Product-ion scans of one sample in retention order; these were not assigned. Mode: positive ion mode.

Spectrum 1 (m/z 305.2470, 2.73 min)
strong (>30%): 59.065 151.074 161.090 175.112 177.126
medium (5-30%): 57.081 89.120 107.052 113.058 114.062 123.116 133.066 135.078 149.098 165.085 175.120 189.128 287.160

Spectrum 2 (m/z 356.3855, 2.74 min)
strong (>30%): 338.379 356.388
medium (5-30%): 297.272 298.315 324.294 339.332
weak (<5%): 55.056 59.062 267.267 268.302 321.274 338.340

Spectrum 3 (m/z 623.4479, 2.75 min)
strong (>30%): 623.449
weak (<5%): 89.061 133.085 219.086 221.132 265.165 310.320 519.177 561.188 563.225 614.938

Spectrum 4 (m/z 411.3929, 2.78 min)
strong (>30%): 411.393
medium (5-30%): 59.064 177.151
weak (<5%): 59.077 69.068 111.117 329.232 376.322

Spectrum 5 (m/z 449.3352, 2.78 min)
strong (>30%): 59.063 449.334
medium (5-30%): 88.111 325.210
weak (<5%): 337.269

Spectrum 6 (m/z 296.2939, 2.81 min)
strong (>30%): 149.023
medium (5-30%): 205.085 279.157 296.293
weak (<5%): 121.028

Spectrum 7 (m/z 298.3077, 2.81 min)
strong (>30%): 298.309
medium (5-30%): 149.023 150.027 151.027 207.090 214.214 256.966 280.286 280.307 281.168
weak (<5%): 71.073 84.084 88.110 98.973 111.043 127.086 163.078 196.915 206.086 228.232 280.274 281.205

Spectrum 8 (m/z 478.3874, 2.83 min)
strong (>30%): 88.113 478.384
medium (5-30%): 167.993

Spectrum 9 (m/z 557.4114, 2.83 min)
strong (>30%): 548.895 557.414
medium (5-30%): 133.083
weak (<5%): 71.084 177.119 548.935 551.389

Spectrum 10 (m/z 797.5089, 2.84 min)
strong (>30%): 788.991 797.517
medium (5-30%): 737.460
weak (<5%): 291.229 725.915

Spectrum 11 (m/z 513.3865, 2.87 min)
strong (>30%): 513.385
medium (5-30%): 89.060 133.085 177.109 221.137 240.227 257.305 384.239 504.867
weak (<5%): 85.098 87.043 175.097 256.292 257.322 281.147 353.215 452.280 453.198 482.865 495.317 496.371 504.911

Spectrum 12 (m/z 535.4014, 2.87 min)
strong (>30%): 256.299 257.302
medium (5-30%): 535.401
weak (<5%): 526.888

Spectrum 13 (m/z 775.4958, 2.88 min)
strong (>30%): 766.976 775.490
medium (5-30%): 703.901 715.227 715.377
weak (<5%): 191.103 256.295 291.240 609.361 616.524 715.308 715.461 758.562 767.451

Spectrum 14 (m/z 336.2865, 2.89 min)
strong (>30%): 336.289
weak (<5%): 59.063 115.075 150.026 169.083 173.097 190.917 219.100 234.904 256.968 278.140 278.163 283.159 301.155 301.195 318.221 319.270 319.298

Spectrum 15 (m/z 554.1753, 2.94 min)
strong (>30%): 355.071 371.101
medium (5-30%): 207.030 223.063 266.994 281.047 297.081 537.435 554.172
weak (<5%): 177.112 256.303 327.195 341.037 519.119 537.145 537.172 537.414

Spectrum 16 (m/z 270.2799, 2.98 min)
strong (>30%): 270.276
medium (5-30%): 175.150 211.167 228.195
weak (<5%): 57.037 57.073 67.059 67.063 81.069 91.056 93.071 95.087 111.125 116.114 119.086 137.095 144.128 193.163 253.154

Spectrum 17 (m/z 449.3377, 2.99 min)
strong (>30%): 59.063 449.337

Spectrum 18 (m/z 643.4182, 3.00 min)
strong (>30%): 257.304 634.899 643.412
medium (5-30%): 165.089 177.117 247.192 256.302 258.304 365.127 365.151 634.923 635.391
weak (<5%): 85.108 121.062 124.998 256.287 291.233 362.214 477.210 553.243 571.817 597.284

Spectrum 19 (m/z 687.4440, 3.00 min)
strong (>30%): 678.929 687.444
medium (5-30%): 408.309 409.303
weak (<5%): 71.082 133.085 221.170 250.182 291.227 392.282 409.317 544.272 553.238 617.534 670.500

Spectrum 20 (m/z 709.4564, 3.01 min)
strong (>30%): 700.940 709.455
medium (5-30%): 256.307 291.238 629.365 637.859
weak (<5%): 121.062 149.107 335.240 565.290 627.307 637.893 698.683 700.981 701.450 707.179

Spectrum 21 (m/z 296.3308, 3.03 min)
strong (>30%): 149.023 296.331
medium (5-30%): 205.085 279.158
weak (<5%): 121.028

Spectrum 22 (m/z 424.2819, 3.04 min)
strong (>30%): 237.148 424.279
medium (5-30%): 266.156 406.375 407.325
weak (<5%): 88.111 96.991 151.113 152.069 222.126 323.220 323.241 389.327 389.342 407.348 422.250 422.267 422.285

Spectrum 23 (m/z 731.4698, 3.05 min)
strong (>30%): 722.960 731.468
medium (5-30%): 714.423
weak (<5%): 133.087 291.228 602.283 659.882 723.462

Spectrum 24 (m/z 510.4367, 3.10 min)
strong (>30%): 184.071 493.407 510.440
medium (5-30%): 104.109 283.175 367.277 368.289 492.346
weak (<5%): 59.067 88.122 133.083 166.064 256.302 327.298 356.400 369.339 390.274 433.345 450.194 450.259 493.383 508.747

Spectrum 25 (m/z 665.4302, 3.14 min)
strong (>30%): 656.920
medium (5-30%): 247.206 291.232 302.156 385.237 386.238 387.245 593.853 657.404
weak (<5%): 121.064 301.151 320.938 367.283 583.308 605.235 605.292 630.510

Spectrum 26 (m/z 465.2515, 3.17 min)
strong (>30%): 323.226 405.228 465.254
medium (5-30%): 383.250 391.213 429.366 430.267 447.382 448.264
weak (<5%): 59.064 102.131 103.136 231.981 301.133 364.261 423.233 424.267 424.321 430.242 447.297 447.411 448.113

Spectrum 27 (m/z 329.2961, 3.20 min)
strong (>30%): 329.293
medium (5-30%): 57.073 98.983 174.989 252.998 270.285 311.316 311.343 312.310
weak (<5%): 96.087 121.028 135.078 147.076 159.121 176.991 250.988 255.257 268.300 270.273 284.293 311.222 312.253

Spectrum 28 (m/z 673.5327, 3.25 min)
strong (>30%): 329.241 673.532
medium (5-30%): 367.284
weak (<5%): 282.320 315.222 389.269 613.508 638.501

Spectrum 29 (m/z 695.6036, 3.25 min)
strong (>30%): 351.307 580.538 695.601
weak (<5%): 310.309 310.345 350.305 579.541 686.922

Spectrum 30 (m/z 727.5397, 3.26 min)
strong (>30%): 667.521
medium (5-30%): 309.213 342.371 443.264 727.538
weak (<5%): 383.148 383.248 607.504 667.286

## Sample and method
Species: Mus musculus
Run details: time: 16 weeks of age; material: dorsal root ganglia; treatment: high-fat diet plus streptozotocin; strain: C57BL/6
Data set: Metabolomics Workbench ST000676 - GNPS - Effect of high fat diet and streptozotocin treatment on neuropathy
